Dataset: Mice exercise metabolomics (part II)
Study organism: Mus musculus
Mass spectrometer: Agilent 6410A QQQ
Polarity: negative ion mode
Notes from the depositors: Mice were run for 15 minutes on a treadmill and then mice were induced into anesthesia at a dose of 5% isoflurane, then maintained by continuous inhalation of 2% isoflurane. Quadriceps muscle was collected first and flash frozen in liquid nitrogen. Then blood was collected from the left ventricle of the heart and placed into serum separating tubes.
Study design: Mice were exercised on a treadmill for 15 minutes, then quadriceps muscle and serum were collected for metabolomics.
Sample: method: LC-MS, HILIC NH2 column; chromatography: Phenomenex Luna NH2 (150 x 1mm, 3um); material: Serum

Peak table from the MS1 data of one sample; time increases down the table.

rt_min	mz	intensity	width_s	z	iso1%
30.76	233.928	1.9e3	18	-	-
30.76	136.895	8.7e2	19	-	-
30.78	261.061	3.6e3	48	-	-
30.78	292.896	9.0e2	16	-	-
30.78	174.066	8.8e2	10	-	-
30.80	209.939	1.6e3	41	-	-
30.80	235.185	1.5e3	18	-	-
30.80	726.502	9.4e2	18	-	-
30.81	312.911	2.1e3	218	-	-
30.81	195.816	1.2e3	15	-	-
30.83	227.205	1.5e3	54	-	-
30.83	330.925	1.3e3	10	1	31
30.86	258.928	2.2e3	11	-	-
30.86	287.916	1.4e3	56	-	-
30.86	256.241	1.3e3	19	-	-
30.88	136.940	1.4e3	79	-	-
30.88	209.075	1.2e3	8	-	-
30.91	253.016	9.0e2	12	-	-
30.93	258.925	2.8e3	93	-	-
30.93	263.059	1.7e3	40	-	-
30.93	195.038	9.1e2	37	-	-
30.96	248.049	1.9e3	27	-	-
30.96	136.896	8.7e2	10	-	-
31.00	330.926	1.3e3	16	-	-
31.00	345.094	1.2e3	12	-	-
31.00	694.959	9.4e2	69	-	-
31.00	330.981	8.7e2	22	-	-
31.01	329.097	9.7e2	17	-	-
31.01	726.503	9.1e2	45	-	-
31.03	154.950	4.0e3	99	-	-
31.03	121.035	9.7e2	27	-	-
31.06	208.075	2.2e3	57	-	-
31.08	325.021	1.8e3	6	-	-
31.10	285.104	3.7e3	110	-	-
31.10	271.091	1.1e3	41	-	-
31.15	274.055	1.6e3	52	-	-
31.15	280.990	1.0e3	39	-	-
31.18	195.814	1.7e3	135	-	-
31.20	326.028	8.7e2	10	-	-
31.21	143.111	1.9e3	67	-	-
31.21	174.958	1.1e3	59	-	-
31.23	271.161	8.7e2	49	-	-
31.25	316.066	9.1e2	60	-	-
31.26	171.144	1.6e3	7	-	-
31.26	329.093	1.0e3	16	-	-
31.28	194.910	2.3e3	16	-	-
31.28	209.937	1.7e3	164	-	-
31.35	121.032	1.0e3	33	-	-
31.36	227.207	1.4e3	16	-	-
31.36	129.096	1.1e3	82	-	-
31.38	272.890	1.0e3	17	-	-
31.40	233.927	1.8e3	29	-	-
31.41	262.068	9.6e2	5	-	-
31.45	292.892	9.8e2	12	-	-
31.45	329.098	9.1e2	34	-	-
31.46	176.048	3.1e3	113	-	-
31.48	261.059	3.2e3	14	-	-
31.48	255.825	1.0e3	68	-	-
31.48	250.044	9.0e2	12	-	-
31.53	339.038	1.7e3	118	-	-
31.56	208.077	2.1e3	22	-	-
31.56	274.055	1.6e3	8	-	-
31.58	292.896	1.1e3	35	-	-
31.58	130.996	9.9e2	57	-	-
31.58	250.047	8.7e2	18	-	-
31.60	256.240	1.5e3	68	-	-
31.60	330.977	9.6e2	31	-	-
31.61	194.908	2.7e3	14	-	-
31.61	193.057	2.5e3	102	-	-
31.61	271.087	1.0e3	36	-	-
31.65	177.047	1.3e3	6	-	-
31.65	235.185	1.3e3	62	-	-
31.65	287.914	1.1e3	37	-	-
31.65	230.989	1.0e3	17	-	-
31.68	265.154	1.1e3	26	-	-
31.71	250.983	1.1e3	24	-	-
31.73	227.205	1.5e3	54	-	-
31.75	130.995	8.7e2	44	-	-
31.78	274.058	1.6e3	8	-	-
31.80	194.907	1.9e3	8	-	-
31.80	263.057	1.7e3	27	-	-
31.81	314.908	9.2e2	13	-	-
31.81	330.085	9.1e2	13	-	-
31.83	725.999	9.0e2	52	-	-
31.85	208.074	2.4e3	85	-	-
31.88	177.048	1.0e3	11	-	-
31.88	130.998	1.0e3	11	-	-
31.90	336.902	1.5e3	151	-	-
31.90	199.807	1.0e3	94	-	-
31.91	288.914	3.2e3	72	-	-
31.91	329.094	9.5e2	14	-	-
31.93	327.021	9.7e2	30	-	-
31.93	292.892	9.0e2	8	-	-
31.95	209.067	1.1e3	14	-	-
32.03	274.054	1.8e3	36	-	-
32.03	177.045	1.5e3	73	-	-
32.10	234.922	1.7e3	8	-	-
32.13	174.960	9.1e2	20	-	-
32.13	230.993	8.7e2	10	-	-
32.15	316.065	9.3e2	6	-	-
32.16	194.909	2.4e3	37	-	-
32.16	250.986	9.1e2	16	-	-
32.16	241.220	9.0e2	66	-	-
32.18	345.093	1.4e3	65	-	-
32.18	136.942	1.4e3	8	-	-
32.21	208.078	2.6e3	8	-	-
32.21	195.037	8.7e2	16	-	-
32.23	258.927	2.4e3	8	1	20
32.23	235.182	1.2e3	27	-	-
32.26	345.095	1.1e3	8	-	-
32.26	327.027	8.8e2	10	-	-
32.31	330.083	1.0e3	14	-	-
32.31	174.958	1.0e3	19	-	-
32.31	265.155	9.9e2	13	-	-
32.33	209.072	1.6e3	54	-	-
32.33	262.067	9.7e2	35	-	-
32.35	325.023	2.2e3	78	-	-
32.35	330.977	8.7e2	19	-	-
32.38	230.990	1.1e3	63	-	-
32.40	287.915	1.1e3	60	-	-
32.40	314.908	1.1e3	28	-	-
32.40	141.019	8.8e2	47	-	-
32.41	115.080	1.6e3	185	-	-
32.41	136.938	1.2e3	73	-	-
32.41	316.066	9.8e2	113	-	-
32.43	288.911	3.1e3	12	-	-
32.43	258.924	2.5e3	12	-	-
32.45	197.811	1.9e3	151	-	-
32.46	233.927	1.8e3	130	-	-
32.48	345.095	1.4e3	15	-	-
32.50	157.127	2.9e3	168	-	-
32.50	364.892	1.1e3	46	-	-
32.50	341.037	9.1e2	65	-	-
32.53	325.027	1.7e3	7	-	-
32.53	250.048	8.9e2	17	-	-
32.55	143.110	2.2e3	194	-	-
32.56	261.060	3.8e3	88	-	-
32.56	271.090	1.1e3	90	-	-
32.60	339.036	1.6e3	57	1	22
32.60	180.993	1.2e3	59	-	-
32.66	744.956	1.1e3	152	-	-
32.68	256.239	1.4e3	51	-	-
32.68	327.019	9.1e2	5	-	-
32.70	211.068	9.0e2	15	-	-
32.70	225.082	8.6e2	11	-	-
32.73	288.911	3.0e3	7	-	-
32.73	365.034	8.7e2	47	-	-
32.75	234.926	1.7e3	63	-	-
32.76	214.916	8.8e2	18	-	-
32.78	274.055	1.9e3	30	-	-
32.78	265.150	1.0e3	62	-	-
32.81	154.950	3.4e3	120	-	-
32.86	272.886	9.9e2	119	-	-
32.86	199.809	9.7e2	10	-	-
32.86	174.960	8.9e2	40	-	-
32.90	194.909	2.4e3	53	-	-
32.90	330.087	9.3e2	29	-	-
32.91	257.925	9.2e2	20	-	-
32.91	141.020	9.2e2	20	-	-
32.96	199.174	1.3e3	152	-	-
32.96	235.185	1.2e3	122	-	-
32.96	250.985	8.7e2	14	-	-
33.03	130.993	9.6e2	9	-	-
33.05	325.022	2.0e3	48	-	-
33.06	326.033	9.3e2	23	-	-
33.06	330.974	9.0e2	17	-	-
33.08	258.924	2.7e3	68	-	-
33.08	136.894	9.9e2	38	-	-
33.08	329.097	9.4e2	92	-	-
33.10	327.025	1.0e3	14	-	-
33.11	194.911	2.0e3	20	-	-
33.15	256.241	1.1e3	9	-	-
33.16	248.048	2.0e3	13	-	-
33.18	227.203	1.0e3	6	-	-
33.18	141.018	9.2e2	28	-	-
33.21	209.071	1.4e3	65	-	-
33.21	199.808	1.1e3	44	-	-
33.21	292.896	9.0e2	101	-	-
33.26	130.996	1.1e3	57	-	-
33.26	330.085	9.0e2	33	-	-
33.28	256.240	1.6e3	14	-	-
33.28	234.927	1.4e3	11	-	-
33.28	271.088	1.1e3	72	-	-
33.28	173.960	1.1e3	94	-	-
33.28	314.909	8.9e2	33	-	-
33.30	209.939	1.5e3	9	-	-
33.35	263.057	1.8e3	67	-	-
33.36	339.039	1.6e3	11	1	38
33.38	171.142	2.0e3	101	-	-
33.40	136.939	1.0e3	48	-	-
33.45	129.095	9.8e2	57	-	-
33.46	234.924	1.8e3	19	-	-
33.46	177.045	1.3e3	17	-	-
33.48	274.056	1.9e3	55	-	-
33.48	130.996	1.5e3	20	-	-
33.48	327.018	9.7e2	9	-	-
33.48	135.975	8.8e2	34	-	-
33.50	209.939	1.3e3	14	-	-
33.51	256.239	1.6e3	52	-	-
33.51	288.071	9.2e2	14	-	-
33.53	330.921	1.4e3	31	-	-
33.56	325.020	1.8e3	13	-	-
33.56	174.958	1.2e3	30	-	-
33.56	250.982	8.8e2	28	-	-
33.58	227.204	1.4e3	111	-	-
33.58	232.998	9.7e2	16	-	-
33.58	241.221	8.7e2	36	-	-
33.61	327.023	1.0e3	5	-	-
33.61	121.032	9.5e2	30	-	-
33.63	330.082	1.1e3	25	-	-
33.63	250.981	9.2e2	17	-	-
33.65	325.023	2.1e3	52	-	-
33.68	225.084	9.0e2	52	-	-
33.68	160.845	8.7e2	46	-	-
33.70	285.104	4.2e3	73	-	-
33.75	176.048	2.9e3	109	-	-
33.75	195.813	1.8e3	54	-	-
33.76	157.124	2.4e3	7	-	-
33.80	263.057	2.0e3	85	-	-
33.83	208.074	2.2e3	67	-	-
33.85	234.925	1.5e3	31	-	-
33.86	230.986	9.7e2	11	-	-
33.90	248.046	2.1e3	114	-	-
33.91	327.025	1.0e3	23	-	-
33.93	327.020	9.7e2	21	-	-
33.95	209.072	9.1e2	7	-	-
33.96	177.045	1.4e3	40	-	-
33.96	233.003	1.1e3	5	-	-
34.00	194.909	1.9e3	102	-	-
34.03	329.097	9.1e2	12	-	-
34.05	209.936	1.2e3	10	-	-
34.05	130.996	1.2e3	54	-	-
34.05	341.034	8.7e2	78	-	-
34.11	241.220	9.5e2	41	-	-
34.11	180.993	9.3e2	65	-	-
34.15	330.923	1.5e3	25	-	-
34.16	193.058	2.4e3	8	-	-
34.18	330.080	9.2e2	12	-	-
34.20	280.985	8.7e2	8	-	-
34.23	257.927	9.7e2	31	-	-
34.25	209.938	1.4e3	18	-	-
34.28	209.068	1.3e3	40	-	-
34.28	316.063	1.0e3	9	-	-
34.28	129.094	9.5e2	47	-	-
34.30	274.055	1.9e3	62	-	-
34.30	329.094	9.6e2	13	-	-
34.33	248.047	2.2e3	36	-	-
34.35	276.051	8.7e2	6	-	-
34.41	211.069	9.4e2	10	-	-
34.45	316.067	9.4e2	16	-	-
34.50	271.087	1.3e3	45	-	-
34.51	286.105	9.2e2	22	-	-
34.53	250.983	9.8e2	40	-	-
34.55	136.936	8.8e2	19	-	-
34.60	209.937	1.3e3	27	-	-
34.60	135.973	9.3e2	17	-	-
34.60	160.844	9.2e2	62	-	-
34.61	227.204	1.3e3	31	-	-
34.63	195.813	1.7e3	39	-	-
34.65	208.074	2.1e3	29	-	-
34.66	235.185	1.1e3	23	-	-
34.68	284.267	8.7e2	12	-	-
34.70	263.059	1.7e3	15	-	-
34.71	209.070	1.1e3	28	-	-
34.73	330.979	1.0e3	23	-	-
34.73	250.044	1.0e3	48	-	-
34.75	248.049	2.2e3	8	-	-
34.80	130.994	1.1e3	15	-	-
34.81	234.005	8.9e2	14	-	-
34.86	339.039	1.3e3	12	-	-
34.90	180.995	9.6e2	15	-	-
